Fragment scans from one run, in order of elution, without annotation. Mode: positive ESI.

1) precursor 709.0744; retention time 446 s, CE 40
pico 88.0638 intens. 679
pico 105.0904 intens. 329
pico 124.0405 intens. 237
pico 177.0439 intens. 443
pico 283.0504 intens. 999
pico 285.0471 intens. 592
pico 304.2373 intens. 487
pico 336.0537 intens. 695
pico 338.0514 intens. 364
pico 526.3082 intens. 227

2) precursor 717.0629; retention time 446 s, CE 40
pico 88.0637 intens. 532
pico 105.0901 intens. 326
pico 126.0380 intens. 363
pico 179.0410 intens. 621
pico 181.0385 intens. 442
pico 285.0468 intens. 609
pico 287.0447 intens. 933
pico 289.0410 intens. 442
pico 340.0474 intens. 999
pico 342.0437 intens. 433

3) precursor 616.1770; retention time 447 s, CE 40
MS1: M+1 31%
pico 482.1186 intens. 20
pico 483.1268 intens. 84
pico 497.1442 intens. 195
pico 498.1509 intens. 375
pico 557.1649 intens. 643
pico 616.1786 intens. 999

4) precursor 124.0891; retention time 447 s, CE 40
pico 59.0681 intens. 110
pico 69.0732 intens. 72
pico 75.0758 intens. 897
pico 77.0914 intens. 934
pico 84.9282 intens. 77
pico 107.0607 intens. 109
pico 124.0877 intens. 999

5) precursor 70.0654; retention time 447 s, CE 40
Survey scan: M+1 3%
pico 68.0499 intens. 17
pico 70.0654 intens. 999

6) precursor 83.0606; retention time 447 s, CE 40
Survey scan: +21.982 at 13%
pico 55.0547 intens. 106
pico 83.0606 intens. 999

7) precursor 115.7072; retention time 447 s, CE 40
pico 70.0654 intens. 999

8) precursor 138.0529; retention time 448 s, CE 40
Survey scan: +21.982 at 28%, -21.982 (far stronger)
pico 69.0337 intens. 155
pico 81.1093 intens. 148
pico 96.0443 intens. 438
pico 111.0920 intens. 206
pico 124.9049 intens. 152
pico 138.0557 intens. 999

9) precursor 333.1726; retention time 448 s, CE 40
pico 72.0809 intens. 43
pico 90.0913 intens. 55
pico 98.9846 intens. 32
pico 116.0710 intens. 32
pico 123.0110 intens. 69
pico 160.0357 intens. 37
pico 212.0958 intens. 999
pico 245.1351 intens. 40
pico 333.1738 intens. 39

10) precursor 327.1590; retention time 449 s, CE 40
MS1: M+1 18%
pico 88.0069 intens. 48
pico 90.0915 intens. 114
pico 98.9846 intens. 619
pico 102.9489 intens. 44
pico 123.0118 intens. 54
pico 212.0958 intens. 719
pico 212.1287 intens. 61
pico 213.0990 intens. 999
pico 230.9511 intens. 49

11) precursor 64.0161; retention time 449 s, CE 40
pico 50.0120 intens. 999
pico 50.2124 intens. 876

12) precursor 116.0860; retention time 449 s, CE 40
pico 70.0654 intens. 999

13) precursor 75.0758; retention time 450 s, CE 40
pico 58.0290 intens. 5
pico 73.0602 intens. 13
pico 75.0758 intens. 999

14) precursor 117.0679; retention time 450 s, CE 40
pico 70.0654 intens. 353
pico 71.0687 intens. 999

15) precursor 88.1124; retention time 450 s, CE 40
pico 70.0654 intens. 999
pico 88.1122 intens. 166

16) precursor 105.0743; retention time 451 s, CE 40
pico 53.9880 intens. 253
pico 58.0656 intens. 284
pico 59.0688 intens. 999
pico 77.0387 intens. 369
pico 79.0545 intens. 379
pico 95.0492 intens. 556

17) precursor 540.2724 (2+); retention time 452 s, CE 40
pico 84.0810 intens. 999
pico 118.0865 intens. 774
pico 129.1024 intens. 571
pico 152.8219 intens. 224
pico 165.1839 intens. 267
pico 175.1082 intens. 527
pico 362.3105 intens. 224
pico 654.4059 intens. 253
pico 905.4443 intens. 254
pico 962.4391 intens. 255

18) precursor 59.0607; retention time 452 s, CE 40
pico 59.0607 intens. 999

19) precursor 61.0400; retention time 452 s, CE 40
pico 51.9961 intens. 11
pico 57.5741 intens. 11
pico 61.0400 intens. 999

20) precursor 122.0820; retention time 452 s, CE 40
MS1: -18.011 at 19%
pico 75.0758 intens. 999
pico 122.0848 intens. 325

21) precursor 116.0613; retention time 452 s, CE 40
pico 70.0653 intens. 999

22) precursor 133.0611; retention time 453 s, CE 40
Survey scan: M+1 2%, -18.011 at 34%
pico 73.2724 intens. 866
pico 90.0550 intens. 999
pico 105.0699 intens. 955
pico 119.5799 intens. 751

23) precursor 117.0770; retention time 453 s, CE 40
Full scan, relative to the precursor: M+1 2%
pico 70.0655 intens. 252
pico 71.0687 intens. 999
pico 117.0746 intens. 394

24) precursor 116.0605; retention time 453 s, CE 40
pico 70.0654 intens. 999

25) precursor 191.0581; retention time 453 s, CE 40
pico 116.0709 intens. 32
pico 117.0743 intens. 48
pico 146.0604 intens. 999
pico 150.0274 intens. 34
pico 191.0581 intens. 150

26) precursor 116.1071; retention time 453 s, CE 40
pico 70.0653 intens. 999

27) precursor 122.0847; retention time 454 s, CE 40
pico 75.0758 intens. 999
pico 80.1113 intens. 32
pico 94.9068 intens. 37
pico 112.9510 intens. 39
pico 122.0847 intens. 279

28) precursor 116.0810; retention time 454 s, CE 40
pico 70.0654 intens. 999

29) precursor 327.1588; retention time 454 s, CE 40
pico 72.0810 intens. 32
pico 89.0601 intens. 50
pico 90.0918 intens. 45
pico 98.9845 intens. 518
pico 123.0116 intens. 57
pico 133.0864 intens. 36
pico 174.9928 intens. 103
pico 212.0957 intens. 999
pico 251.0014 intens. 32

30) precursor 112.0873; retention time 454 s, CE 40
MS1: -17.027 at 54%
pico 70.0654 intens. 427
pico 71.0687 intens. 904
pico 89.0022 intens. 362
pico 95.0243 intens. 446
pico 95.0606 intens. 999

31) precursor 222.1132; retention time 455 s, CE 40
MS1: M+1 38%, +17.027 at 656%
pico 58.0655 intens. 238
pico 91.0546 intens. 242
pico 107.0494 intens. 96
pico 118.0413 intens. 130
pico 119.0495 intens. 361
pico 135.0445 intens. 265
pico 149.0235 intens. 68
pico 163.0395 intens. 219
pico 178.1231 intens. 289
pico 222.1131 intens. 999

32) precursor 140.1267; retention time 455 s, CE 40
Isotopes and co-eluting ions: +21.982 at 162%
pico 85.0759 intens. 67
pico 112.0873 intens. 127
pico 124.1334 intens. 41
pico 140.1270 intens. 999

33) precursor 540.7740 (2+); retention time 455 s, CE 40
pico 118.0864 intens. 999
pico 129.1024 intens. 857
pico 267.9747 intens. 578
pico 481.8647 intens. 611

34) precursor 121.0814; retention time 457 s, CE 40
pico 65.0389 intens. 63
pico 74.0724 intens. 736
pico 75.0758 intens. 999
pico 121.0804 intens. 191

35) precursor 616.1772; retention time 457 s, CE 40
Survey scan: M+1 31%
pico 468.1042 intens. 17
pico 482.1196 intens. 24
pico 483.1275 intens. 73
pico 497.1433 intens. 190
pico 498.1512 intens. 286
pico 557.1647 intens. 516
pico 557.2652 intens. 16
pico 616.1782 intens. 999

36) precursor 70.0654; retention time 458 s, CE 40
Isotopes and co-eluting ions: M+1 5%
pico 68.0496 intens. 18
pico 70.0654 intens. 999

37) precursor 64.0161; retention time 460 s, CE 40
pico 53.0596 intens. 928
pico 58.0743 intens. 999

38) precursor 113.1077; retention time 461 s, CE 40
pico 70.0655 intens. 979
pico 96.0812 intens. 946
pico 113.1075 intens. 999

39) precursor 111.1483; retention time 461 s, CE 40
pico 70.0406 intens. 47
pico 70.0654 intens. 999
pico 82.0529 intens. 44
pico 83.0607 intens. 47
pico 111.1482 intens. 508

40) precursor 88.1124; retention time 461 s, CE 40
pico 70.0654 intens. 999
pico 88.1124 intens. 145

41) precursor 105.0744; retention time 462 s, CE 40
pico 79.0545 intens. 314
pico 87.0643 intens. 254
pico 95.0495 intens. 999
pico 99.9518 intens. 274
pico 103.0546 intens. 378

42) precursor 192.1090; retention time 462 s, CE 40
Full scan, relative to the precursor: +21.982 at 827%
pico 98.0780 intens. 186
pico 119.0495 intens. 98
pico 127.0764 intens. 292
pico 130.0679 intens. 429
pico 145.0999 intens. 999
pico 146.0604 intens. 496
pico 147.0639 intens. 509
pico 156.0748 intens. 148
pico 174.0853 intens. 438
pico 192.1087 intens. 95

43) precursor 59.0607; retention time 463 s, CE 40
pico 58.0654 intens. 12
pico 59.0607 intens. 999

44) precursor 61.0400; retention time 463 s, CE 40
pico 61.0400 intens. 999
pico 61.0846 intens. 15

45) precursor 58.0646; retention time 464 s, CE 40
pico 58.0654 intens. 999

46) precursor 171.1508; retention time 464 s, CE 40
pico 57.0340 intens. 34
pico 85.0287 intens. 344
pico 103.0393 intens. 999
pico 111.1482 intens. 378

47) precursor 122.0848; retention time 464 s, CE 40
pico 56.0498 intens. 52
pico 75.0758 intens. 999
pico 95.0494 intens. 72
pico 104.0708 intens. 67
pico 122.0843 intens. 319

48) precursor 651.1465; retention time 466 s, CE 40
pico 482.1199 intens. 135
pico 483.1284 intens. 231
pico 497.1445 intens. 199
pico 498.1531 intens. 282
pico 541.1351 intens. 93
pico 542.1426 intens. 294
pico 556.1577 intens. 123
pico 557.1648 intens. 214
pico 615.1716 intens. 362
pico 651.1472 intens. 999

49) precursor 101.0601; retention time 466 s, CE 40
pico 55.0546 intens. 999
pico 59.0494 intens. 517
pico 59.0608 intens. 552
pico 101.0605 intens. 429

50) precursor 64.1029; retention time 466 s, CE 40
pico 58.7068 intens. 999

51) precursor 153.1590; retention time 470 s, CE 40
pico 81.0703 intens. 9
pico 95.0495 intens. 9
pico 95.0860 intens. 11
pico 107.0860 intens. 9
pico 111.0808 intens. 10
pico 125.0714 intens. 10
pico 125.1077 intens. 16
pico 135.0809 intens. 8
pico 135.1169 intens. 10
pico 153.1590 intens. 999

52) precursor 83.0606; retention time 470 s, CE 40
pico 55.0547 intens. 169
pico 83.0606 intens. 999

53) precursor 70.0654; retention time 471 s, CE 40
pico 68.0497 intens. 17
pico 70.0654 intens. 999

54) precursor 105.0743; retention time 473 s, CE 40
pico 79.0544 intens. 323
pico 87.0632 intens. 321
pico 95.0383 intens. 282
pico 95.0493 intens. 999

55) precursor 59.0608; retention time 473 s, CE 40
pico 54.1166 intens. 10
pico 59.0607 intens. 999

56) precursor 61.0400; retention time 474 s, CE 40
pico 51.0068 intens. 10
pico 51.0505 intens. 9
pico 61.0400 intens. 999

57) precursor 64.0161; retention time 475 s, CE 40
pico 52.6097 intens. 999

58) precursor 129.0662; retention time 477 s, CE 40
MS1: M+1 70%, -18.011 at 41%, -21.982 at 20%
pico 59.0609 intens. 75
pico 83.0606 intens. 999
pico 84.0445 intens. 121
pico 88.0392 intens. 69
pico 100.0392 intens. 162
pico 100.0666 intens. 96
pico 101.0699 intens. 220
pico 111.0561 intens. 77
pico 111.0817 intens. 80
pico 129.0660 intens. 978

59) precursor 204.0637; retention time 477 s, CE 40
pico 85.0286 intens. 372
pico 128.0529 intens. 47
pico 128.0653 intens. 52
pico 145.0504 intens. 47
pico 149.0249 intens. 44
pico 157.0635 intens. 999

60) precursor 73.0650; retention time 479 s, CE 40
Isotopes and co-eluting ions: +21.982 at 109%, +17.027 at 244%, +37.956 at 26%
pico 55.0546 intens. 132
pico 73.0650 intens. 999

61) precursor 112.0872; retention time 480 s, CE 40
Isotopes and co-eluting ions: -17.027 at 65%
pico 70.0659 intens. 803
pico 71.0691 intens. 538
pico 81.8907 intens. 211
pico 84.0293 intens. 262
pico 89.0025 intens. 370
pico 95.0612 intens. 999

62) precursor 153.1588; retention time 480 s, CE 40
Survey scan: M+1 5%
pico 62.0344 intens. 5
pico 135.0811 intens. 6
pico 153.1588 intens. 999

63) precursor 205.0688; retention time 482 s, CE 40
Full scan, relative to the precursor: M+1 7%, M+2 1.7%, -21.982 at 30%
pico 68.9317 intens. 291
pico 81.0938 intens. 291
pico 90.9933 intens. 263
pico 101.0793 intens. 316
pico 145.0836 intens. 350
pico 146.0814 intens. 775
pico 149.0237 intens. 673
pico 150.0268 intens. 999
pico 178.0504 intens. 626
pico 189.0744 intens. 600

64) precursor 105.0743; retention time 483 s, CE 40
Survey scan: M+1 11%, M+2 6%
pico 58.0656 intens. 459
pico 59.0689 intens. 999
pico 77.0389 intens. 275
pico 95.0493 intens. 541

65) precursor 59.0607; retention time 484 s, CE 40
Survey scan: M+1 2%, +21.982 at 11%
pico 59.0607 intens. 999

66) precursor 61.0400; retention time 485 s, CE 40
pico 58.0242 intens. 11
pico 59.2714 intens. 11
pico 61.0399 intens. 999

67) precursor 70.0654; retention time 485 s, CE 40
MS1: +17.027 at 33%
pico 68.0498 intens. 17
pico 70.0654 intens. 999

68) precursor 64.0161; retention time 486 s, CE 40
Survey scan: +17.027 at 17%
pico 54.2835 intens. 999
pico 54.8912 intens. 821
pico 55.5656 intens. 752
pico 55.8086 intens. 744
pico 57.9988 intens. 849
pico 59.5438 intens. 845

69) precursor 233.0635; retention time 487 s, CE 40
pico 84.0812 intens. 70
pico 85.0037 intens. 34
pico 89.0822 intens. 39
pico 96.0692 intens. 34
pico 144.9937 intens. 144
pico 233.0636 intens. 999

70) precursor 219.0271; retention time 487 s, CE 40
pico 57.0702 intens. 348
pico 70.8833 intens. 260
pico 84.0814 intens. 318
pico 86.9023 intens. 284
pico 95.0497 intens. 643
pico 119.0854 intens. 484
pico 132.0653 intens. 355
pico 141.0011 intens. 567
pico 203.1434 intens. 999
pico 219.0250 intens. 606

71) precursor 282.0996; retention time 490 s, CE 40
pico 150.0778 intens. 999
pico 203.0552 intens. 35

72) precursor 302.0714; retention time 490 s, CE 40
pico 85.0285 intens. 919
pico 86.0604 intens. 872
pico 143.0821 intens. 608
pico 221.1906 intens. 331
pico 231.0133 intens. 582
pico 249.0230 intens. 976
pico 261.1214 intens. 720
pico 267.0345 intens. 999
pico 274.1419 intens. 371
pico 302.0720 intens. 533

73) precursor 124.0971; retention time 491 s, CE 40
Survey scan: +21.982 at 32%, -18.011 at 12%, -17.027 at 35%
pico 106.8647 intens. 999

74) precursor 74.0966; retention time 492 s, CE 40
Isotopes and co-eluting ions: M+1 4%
pico 56.0498 intens. 17
pico 74.0966 intens. 999

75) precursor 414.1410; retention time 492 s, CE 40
pico 135.2090 intens. 118
pico 144.9933 intens. 383
pico 185.5470 intens. 148
pico 234.0772 intens. 999
pico 349.0947 intens. 145

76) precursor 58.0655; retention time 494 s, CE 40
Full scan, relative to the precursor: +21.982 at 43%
pico 56.5002 intens. 42
pico 58.0655 intens. 999

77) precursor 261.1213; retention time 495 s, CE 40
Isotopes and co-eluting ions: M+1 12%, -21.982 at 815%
pico 113.8862 intens. 32
pico 135.8714 intens. 34
pico 215.1546 intens. 62
pico 237.1434 intens. 43
pico 261.1213 intens. 999

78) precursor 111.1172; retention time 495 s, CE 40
pico 55.0610 intens. 31
pico 70.0399 intens. 75
pico 70.0654 intens. 999
pico 83.0606 intens. 76

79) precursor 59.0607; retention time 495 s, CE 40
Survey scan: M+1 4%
pico 59.0607 intens. 999

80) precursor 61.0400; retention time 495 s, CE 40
pico 50.7362 intens. 18
pico 53.9352 intens. 15
pico 57.8610 intens. 17
pico 61.0400 intens. 999

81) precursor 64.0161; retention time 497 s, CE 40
pico 54.6331 intens. 999
pico 60.3631 intens. 838
pico 60.8218 intens. 921

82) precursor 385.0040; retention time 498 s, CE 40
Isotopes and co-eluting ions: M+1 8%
pico 88.0217 intens. 289
pico 134.0274 intens. 490
pico 136.0621 intens. 716
pico 196.9594 intens. 27
pico 225.7934 intens. 28
pico 250.0747 intens. 58
pico 345.3224 intens. 31
pico 346.8690 intens. 27
pico 363.9368 intens. 29
pico 385.0046 intens. 999

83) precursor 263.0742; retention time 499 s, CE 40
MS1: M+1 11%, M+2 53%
pico 53.0593 intens. 17
pico 58.0536 intens. 16
pico 227.2399 intens. 43
pico 236.2491 intens. 19
pico 263.0745 intens. 999

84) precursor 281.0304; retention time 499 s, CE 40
pico 57.0705 intens. 44
pico 78.0541 intens. 38
pico 150.0275 intens. 42
pico 203.0558 intens. 132
pico 227.0769 intens. 31
pico 263.0186 intens. 232
pico 264.0767 intens. 52
pico 281.0305 intens. 999

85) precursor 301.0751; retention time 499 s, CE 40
pico 81.0335 intens. 297
pico 85.0287 intens. 453
pico 212.0954 intens. 298
pico 284.1795 intens. 326
pico 301.0752 intens. 999

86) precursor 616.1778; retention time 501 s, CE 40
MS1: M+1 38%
pico 468.1040 intens. 18
pico 482.1221 intens. 22
pico 483.1290 intens. 91
pico 497.1436 intens. 240
pico 498.1512 intens. 387
pico 557.1648 intens. 599
pico 616.1782 intens. 999

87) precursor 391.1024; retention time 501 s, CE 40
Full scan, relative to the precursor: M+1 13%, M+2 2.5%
pico 203.0533 intens. 268
pico 210.0428 intens. 153
pico 227.0351 intens. 272
pico 228.0534 intens. 381
pico 270.0638 intens. 359
pico 304.2022 intens. 137
pico 304.2341 intens. 121
pico 330.0866 intens. 161
pico 372.0950 intens. 207
pico 391.1027 intens. 999

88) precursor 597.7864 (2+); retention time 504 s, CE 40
pico 84.0810 intens. 809
pico 86.0966 intens. 290
pico 102.0548 intens. 195
pico 118.0866 intens. 999
pico 120.0812 intens. 594
pico 129.1024 intens. 871
pico 175.1083 intens. 618
pico 505.2238 intens. 350
pico 690.3497 intens. 381
pico 1077.4900 intens. 217

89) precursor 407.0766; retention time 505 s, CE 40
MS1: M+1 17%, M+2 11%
pico 304.2348 intens. 99
pico 358.6996 intens. 64
pico 407.0763 intens. 999

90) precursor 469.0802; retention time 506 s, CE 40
pico 82.9974 intens. 28
pico 229.0507 intens. 55
pico 391.0494 intens. 39
pico 451.0707 intens. 274
pico 469.0805 intens. 999

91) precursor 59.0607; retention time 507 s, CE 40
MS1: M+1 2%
pico 50.2541 intens. 12
pico 54.8106 intens. 11
pico 59.0607 intens. 999

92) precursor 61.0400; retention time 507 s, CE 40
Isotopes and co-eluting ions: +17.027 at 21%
pico 52.6210 intens. 16
pico 61.0400 intens. 999

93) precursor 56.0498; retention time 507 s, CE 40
pico 53.5399 intens. 21
pico 56.0499 intens. 999

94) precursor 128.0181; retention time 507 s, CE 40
pico 82.0653 intens. 468
pico 110.0076 intens. 637
pico 110.0159 intens. 119
pico 128.0180 intens. 999

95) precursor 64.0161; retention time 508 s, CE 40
pico 55.7038 intens. 999

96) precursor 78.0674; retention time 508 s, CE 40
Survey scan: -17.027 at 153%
pico 60.0439 intens. 477
pico 60.0569 intens. 903
pico 78.0674 intens. 999

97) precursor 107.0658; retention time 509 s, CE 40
pico 60.0569 intens. 999
pico 62.0882 intens. 32
pico 79.0543 intens. 72
pico 91.0543 intens. 41
pico 105.0460 intens. 39
pico 107.0660 intens. 161

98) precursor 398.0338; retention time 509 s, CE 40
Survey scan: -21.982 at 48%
pico 148.0043 intens. 999
pico 166.0022 intens. 59
pico 184.0126 intens. 55
pico 273.0064 intens. 107
pico 291.0168 intens. 185

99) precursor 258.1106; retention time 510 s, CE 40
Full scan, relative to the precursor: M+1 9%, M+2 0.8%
pico 60.0811 intens. 55
pico 86.0967 intens. 155
pico 104.1073 intens. 999
pico 125.0002 intens. 261
pico 184.0738 intens. 118
pico 258.1108 intens. 400

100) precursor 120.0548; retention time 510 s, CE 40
pico 56.0499 intens. 544
pico 74.0602 intens. 999
pico 102.0551 intens. 213

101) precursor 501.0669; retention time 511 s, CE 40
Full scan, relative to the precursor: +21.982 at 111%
pico 108.0117 intens. 61
pico 126.0223 intens. 999
pico 251.0375 intens. 414

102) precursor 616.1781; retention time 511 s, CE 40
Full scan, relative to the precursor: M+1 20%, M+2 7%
pico 482.1185 intens. 24
pico 483.1293 intens. 95
pico 497.1438 intens. 227
pico 498.1513 intens. 385
pico 557.1648 intens. 594
pico 616.1786 intens. 999

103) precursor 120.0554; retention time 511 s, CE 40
pico 52.7305 intens. 80
pico 56.0499 intens. 491
pico 61.1252 intens. 65
pico 69.6828 intens. 82
pico 73.7450 intens. 72
pico 74.0603 intens. 999
pico 91.2010 intens. 79
pico 92.3935 intens. 91
pico 102.0553 intens. 235

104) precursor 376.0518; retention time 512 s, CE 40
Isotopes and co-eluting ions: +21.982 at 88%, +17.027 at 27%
pico 108.0122 intens. 71
pico 126.0223 intens. 999
pico 251.0379 intens. 101

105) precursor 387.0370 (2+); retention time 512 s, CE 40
pico 85.0287 intens. 87
pico 108.0116 intens. 62
pico 126.0223 intens. 999
pico 251.0373 intens. 120
pico 273.0067 intens. 217
pico 291.0165 intens. 347
pico 316.0920 intens. 90
pico 334.1035 intens. 156
pico 398.0213 intens. 337
pico 399.0228 intens. 54

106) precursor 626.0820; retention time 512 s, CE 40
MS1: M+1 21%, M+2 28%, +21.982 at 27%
pico 108.0120 intens. 37
pico 126.0223 intens. 999
pico 251.0375 intens. 401
pico 376.0518 intens. 73

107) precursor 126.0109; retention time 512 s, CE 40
pico 61.0095 intens. 55
pico 68.9985 intens. 61
pico 108.0116 intens. 999

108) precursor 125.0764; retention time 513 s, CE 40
pico 60.0570 intens. 365
pico 78.0675 intens. 918
pico 107.0657 intens. 282
pico 108.0117 intens. 999

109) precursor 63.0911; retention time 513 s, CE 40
pico 63.0912 intens. 999

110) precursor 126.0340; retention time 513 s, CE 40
pico 108.0117 intens. 999
pico 108.9959 intens. 51

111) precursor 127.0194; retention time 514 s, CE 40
pico 59.9797 intens. 113
pico 69.0337 intens. 182
pico 108.0114 intens. 143
pico 109.0162 intens. 999
pico 110.0076 intens. 261
pico 112.9536 intens. 105

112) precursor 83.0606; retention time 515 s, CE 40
pico 55.0548 intens. 175
pico 83.0607 intens. 999

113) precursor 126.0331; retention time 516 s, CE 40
pico 68.4531 intens. 68
pico 79.6948 intens. 79
pico 108.0116 intens. 999

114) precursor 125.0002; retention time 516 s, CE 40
pico 60.0569 intens. 449
pico 78.0674 intens. 624
pico 107.0654 intens. 227
pico 108.0116 intens. 999
pico 125.0001 intens. 141

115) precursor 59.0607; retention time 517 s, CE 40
pico 59.0607 intens. 999

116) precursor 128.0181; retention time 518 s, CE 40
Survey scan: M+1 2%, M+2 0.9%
pico 74.4161 intens. 44
pico 110.0077 intens. 534
pico 110.0158 intens. 79
pico 120.7514 intens. 45
pico 128.0178 intens. 999

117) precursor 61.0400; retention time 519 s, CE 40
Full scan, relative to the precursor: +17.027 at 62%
pico 61.0400 intens. 999
pico 61.0845 intens. 58

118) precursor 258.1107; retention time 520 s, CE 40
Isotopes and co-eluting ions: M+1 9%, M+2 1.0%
pico 60.0811 intens. 50
pico 86.0967 intens. 147
pico 104.1073 intens. 999
pico 125.0001 intens. 241
pico 184.0739 intens. 94
pico 258.1108 intens. 354

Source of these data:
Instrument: Thermo Q Exactive HF-X Orbitrap
This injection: run type: pooled QC; method: positive ion data-dependent MS/MS; material: Blood (serum); chromatography: HILIC; SeQuant ZIC- pHILIC (150 x 2.1mm,5um)
Title: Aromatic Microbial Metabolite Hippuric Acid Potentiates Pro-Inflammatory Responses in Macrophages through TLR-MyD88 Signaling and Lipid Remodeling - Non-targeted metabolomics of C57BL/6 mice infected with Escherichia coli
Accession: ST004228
